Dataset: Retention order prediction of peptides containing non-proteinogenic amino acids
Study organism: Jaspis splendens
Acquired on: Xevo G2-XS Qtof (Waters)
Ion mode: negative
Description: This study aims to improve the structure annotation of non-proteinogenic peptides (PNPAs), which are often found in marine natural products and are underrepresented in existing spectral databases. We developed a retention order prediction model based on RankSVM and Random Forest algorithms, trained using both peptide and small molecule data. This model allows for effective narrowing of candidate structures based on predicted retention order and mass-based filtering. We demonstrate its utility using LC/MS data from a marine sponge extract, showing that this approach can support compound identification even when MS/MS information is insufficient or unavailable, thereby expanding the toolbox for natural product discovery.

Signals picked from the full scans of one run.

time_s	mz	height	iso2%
736	117.929	5.7e2	-
736	184.867	6.3e2	-
736	112.985	6.2e2	-
736	637.164	3.9e2	-
737	145.931	2.8e2	-
737	199.850	6.0e2	-
737	102.934	4.5e2	-
737	198.864	4.5e2	-
737	98.942	3.4e2	-
737	125.930	3.2e2	-
737	234.824	4.2e2	-
737	218.827	3.2e2	-
737	925.238	3.0e2	-
738	199.855	5.9e2	-
738	134.894	3.7e2	-
738	184.864	4.6e2	-
738	101.942	4.8e2	-
738	182.988	4.6e2	-
739	187.942	2.8e2	-
739	102.935	5.2e2	-
739	145.926	6.0e2	-
739	199.850	3.4e2	-
739	202.856	4.1e2	-
739	713.188	3.2e2	-
739	102.930	3.2e2	-
739	117.926	3.1e2	-
740	117.931	3.5e2	-
740	184.865	5.2e2	-
740	134.899	3.0e2	-
741	102.930	5.1e2	-
741	228.853	4.4e2	-
742	637.154	4.0e2	-
742	198.864	3.0e2	-
742	179.001	3.6e2	-
742	234.824	5.2e2	-
742	106.041	5.5e2	-
742	228.854	6.0e2	-
742	187.941	2.7e2	-
742	102.939	3.2e2	-
742	199.851	6.4e2	-
742	117.928	5.2e2	-
742	106.043	3.4e2	-
743	198.865	4.7e2	-
743	145.927	4.3e2	-
743	178.998	4.1e2	-
743	182.988	3.3e2	-
743	102.937	5.8e2	-
743	117.925	2.8e2	-
744	637.161	4.5e2	-
744	187.945	3.2e2	-
744	117.933	2.7e2	-
744	234.821	4.8e2	-
744	134.896	3.7e2	-
744	102.934	5.9e2	-
745	184.864	6.2e2	-
745	136.893	2.8e2	-
745	144.937	2.7e2	-
745	713.171	2.7e2	-
745	178.998	4.5e2	-
745	125.930	4.0e2	-
745	106.042	5.8e2	-
745	112.983	3.4e2	-
745	713.187	2.7e2	-
745	187.940	3.1e2	-
746	145.927	4.1e2	-
746	234.821	3.3e2	-
746	117.021	2.9e2	-
746	182.993	4.6e2	-
746	184.871	3.1e2	-
746	198.864	4.0e2	-
746	187.937	3.8e2	-
746	98.943	3.7e2	-
746	102.931	6.2e2	-
746	201.859	5.4e2	-
747	637.152	3.3e2	-
747	198.869	5.0e2	-
747	117.925	3.2e2	-
747	182.990	5.0e2	-
747	106.047	3.4e2	-
747	125.933	3.7e2	-
747	234.828	3.5e2	-
747	143.073	3.0e2	-
747	184.865	5.2e2	-
747	187.942	3.7e2	-
749	145.055	2.8e2	-
749	228.853	4.7e2	-
750	637.149	4.5e2	-
750	184.863	3.3e2	-
750	713.186	2.9e2	-
750	925.236	3.1e2	-
750	98.946	2.6e2	-
750	182.996	3.2e2	-
750	228.856	3.9e2	-
750	198.865	2.8e2	-
750	145.934	3.0e2	-
750	182.988	4.2e2	-
750	234.822	3.8e2	-
751	117.928	4.9e2	-
751	187.948	2.9e2	-
751	184.866	4.6e2	-
